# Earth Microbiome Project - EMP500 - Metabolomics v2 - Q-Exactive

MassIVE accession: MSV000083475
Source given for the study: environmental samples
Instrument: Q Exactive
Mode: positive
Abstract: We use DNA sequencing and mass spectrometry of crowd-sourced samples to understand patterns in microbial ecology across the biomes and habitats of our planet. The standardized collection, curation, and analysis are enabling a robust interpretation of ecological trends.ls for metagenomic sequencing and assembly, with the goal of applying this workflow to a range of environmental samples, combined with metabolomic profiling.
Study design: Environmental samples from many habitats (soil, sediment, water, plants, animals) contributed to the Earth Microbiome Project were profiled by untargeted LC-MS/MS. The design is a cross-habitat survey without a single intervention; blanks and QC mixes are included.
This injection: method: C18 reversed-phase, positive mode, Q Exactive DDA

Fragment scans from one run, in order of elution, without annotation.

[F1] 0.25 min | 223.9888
128.0190 12
130.0167 2
134.9985 6
146.0299 2
153.0097 3
162.9937 6
172.9779 3
190.9884 32
200.9231 18
200.9730 14
218.9349 14
218.9835 100

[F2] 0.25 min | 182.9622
84.9598 3
86.9929 3
105.0031 12
116.9882 11
118.9908 3
134.9987 93
137.0018 4
144.9829 9
153.0093 61
162.9936 100
172.9780 17
181.0025 3

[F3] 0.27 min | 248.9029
80.9480 20
82.9449 13
101.0082 6
119.0189 12
129.0030 52
131.0190 9
143.0188 40
147.0136 100
153.0033 8
155.0187 37
159.0136 30
161.0293 28
171.0134 16
173.0294 35
177.0242 21
183.0134 5
185.0293 9
189.0242 50
202.9202 7
207.0349 7
221.0505 6
225.9373 5

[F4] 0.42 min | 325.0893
115.0729 3
138.9147 3
192.0765 15
193.0801 23
325.0891 100

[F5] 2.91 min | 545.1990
61.0747 7
68.9538 6
98.0601 11
119.0856 12
124.0756 10
150.0912 8
316.3245 8
319.1524 7
327.6868 8
545.1990 100

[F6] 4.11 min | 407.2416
71.0494 6
93.0699 6
95.0492 6
95.0854 6
99.0441 8
105.0697 6
107.0854 8
109.0645 10
111.0803 7
119.0856 7
121.0647 5
125.0959 11
127.0750 7
127.1115 7
131.0856 6
135.0805 5
149.0962 11
150.0992 5
153.0909 9
163.1117 7
165.0899 7
407.2404 100

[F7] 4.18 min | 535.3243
107.0854 9
109.0648 6
109.1011 6
119.0857 7
121.0646 7
123.0808 6
125.0960 9
127.1117 7
129.1397 5
143.1064 5
147.1170 6
153.0904 6
207.1380 6
251.1254 14
319.1870 16
329.1177 5
347.0855 5
368.8503 6
379.2073 9
419.2427 6
477.2841 10
535.3179 100

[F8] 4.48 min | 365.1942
80.0234 8
81.0700 8
93.0699 10
95.0491 13
95.0853 8
99.0440 10
107.0854 16
109.0646 12
109.1013 9
119.0852 9
123.0416 20
123.0800 15
125.0957 11
127.1115 16
133.1008 9
141.0544 19
149.0961 9
155.1064 10
193.1219 9
347.1837 8
347.2210 12
365.1927 100

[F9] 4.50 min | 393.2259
71.0494 18
93.0698 15
95.0856 18
99.0441 26
107.0855 19
109.0646 22
121.1011 13
123.0803 16
125.0959 23
127.1117 24
135.0802 14
145.1010 16
147.1165 14
149.0958 12
155.1065 19
161.0958 12
163.1117 19
165.0912 11
205.1219 23
357.2431 12
375.2149 13
393.2238 100

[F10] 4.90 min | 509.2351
71.0493 7
79.0541 6
85.0648 7
93.0699 7
95.0492 7
97.0648 6
99.0439 10
107.0854 13
109.0648 7
109.1009 8
119.0857 9
125.0960 14
127.1115 10
131.0858 8
133.1018 7
135.1167 6
145.1006 6
147.1167 6
163.1118 11
165.1274 7
193.1589 6
509.2354 100

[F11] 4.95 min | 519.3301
55.0547 41
71.0494 41
83.0494 43
83.0856 47
93.0698 65
95.0853 75
99.0441 43
107.0855 100
109.0648 60
109.1010 59
119.0854 59
121.1011 57
123.0801 55
125.0961 96
127.1118 68
133.1010 48
135.0802 55
137.0954 52
147.1166 47
149.0960 46
155.1066 62
163.1119 42

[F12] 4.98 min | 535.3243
59.0496 12
107.0856 18
109.1013 15
119.0853 12
121.1013 10
123.0801 15
125.0959 22
127.1115 12
143.1063 14
161.0964 11
163.1120 11
193.1213 12
249.1466 13
251.1253 11
291.1956 11
309.1668 19
319.1497 13
335.1823 18
393.2242 22
419.2402 22
477.2826 13
535.3278 100

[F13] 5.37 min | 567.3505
79.0543 6
81.0701 5
83.0856 5
93.0697 5
95.0487 5
95.0853 7
97.1010 9
99.0439 6
99.0807 4
105.0698 5
107.0852 10
109.0646 4
109.1010 6
119.0857 4
123.0416 15
125.0959 13
163.1121 4
351.2146 9
407.2453 4
411.2332 5
567.3508 100

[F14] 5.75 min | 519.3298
71.0496 8
81.0700 12
83.0489 8
95.0851 8
99.0798 7
107.0856 9
109.0643 7
109.1010 16
111.0806 10
119.0851 8
121.1011 17
123.0801 8
125.0961 16
127.1118 9
147.1174 7
149.0955 11
151.1118 9
155.1071 11
161.1325 7
163.1112 9
173.1329 7
519.3351 100

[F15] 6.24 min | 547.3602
81.0699 6
83.9782 5
93.0701 5
95.0488 7
95.0855 11
107.0857 9
108.1415 5
109.1013 11
117.0126 6
123.0807 5
123.1176 5
125.0962 8
137.8441 6
147.1157 7
151.1118 5
176.0221 5
178.8906 6
254.2121 6
373.9140 6
547.3641 100

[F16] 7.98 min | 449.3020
57.0703 81
65.8949 39
67.0545 40
69.0700 91
71.0856 94
81.0700 100
89.0597 79
93.0698 81
95.0857 62
95.9020 38
105.0699 41
107.0854 62
109.1012 64
123.1164 52
125.0600 55
133.0855 53
149.0959 49
161.1333 48
337.1275 51
393.1877 66
408.3249 46
421.7915 51

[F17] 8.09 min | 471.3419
69.0700 48
69.9484 28
81.0699 68
83.0857 38
93.0697 50
95.0856 100
107.0855 71
109.1014 45
119.0859 53
121.1012 52
125.0959 35
133.1009 37
135.1169 66
137.1328 45
145.0572 31
159.1167 45
167.8341 32
215.9276 32
370.1720 33

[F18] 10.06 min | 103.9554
59.0396 6
62.4529 4
62.9294 100
67.2230 5

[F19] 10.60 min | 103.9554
62.0925 5
62.9294 100
68.8820 6

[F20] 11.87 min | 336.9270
64.9778 100
200.9521 17

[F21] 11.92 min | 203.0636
70.9419 3
111.9684 15
129.9788 13
129.9876 2
152.9946 3
203.0637 100

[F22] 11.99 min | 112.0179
70.9421 100
71.9405 6
88.0043 5
88.9524 62
89.0020 41
97.0096 2
98.0073 21
106.9629 16

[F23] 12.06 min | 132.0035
62.9294 36
72.9373 100
73.0286 5
88.0042 33
89.0019 18
90.9032 31
90.9476 60
97.0094 21
98.0070 8
99.0032 28
100.0242 3
103.9556 3
108.9138 4
108.9582 14
113.9636 65
115.9639 6
117.9597 2
121.9660 30
122.0191 52
126.9241 2

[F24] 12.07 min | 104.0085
58.0655 3
60.9868 6
62.9294 49
78.9972 18
97.0076 100
99.0032 8

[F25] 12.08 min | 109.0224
51.9405 2
67.9352 100
68.9353 3
68.9430 6
72.9374 7
77.0012 4
77.9989 6
85.9455 5
86.0064 34
87.0040 52
90.9477 6
95.0116 3
96.0092 5
103.9559 4

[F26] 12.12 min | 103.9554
58.0656 2
60.9869 6
62.9294 27
78.9972 16
97.0076 100
99.0032 7

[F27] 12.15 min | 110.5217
68.9353 6
68.9430 3
72.9374 6
77.9989 10
87.0041 100
88.0042 9
90.9477 5
96.0093 9
97.0095 4
108.9583 2

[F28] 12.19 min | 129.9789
70.9421 8
71.9297 4
77.9989 7
86.0063 4
87.0041 100
88.9525 14
89.9399 4
96.0094 11
97.0076 13
106.9631 4
107.9505 5
111.9683 5
113.9637 24
118.9674 2
120.0235 3
125.9610 10
129.9790 4

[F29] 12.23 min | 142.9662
56.9652 4
72.9375 9
73.9378 4
78.9974 4
79.0180 18
84.9598 11
88.0232 9
90.9479 7
91.9482 5
97.0077 22
102.0131 9
113.9636 8
114.9653 16
115.9637 5
116.9722 4
118.9674 13
119.9508 10
119.9685 3
120.0236 100
120.9650 4
132.9756 11
142.9670 40
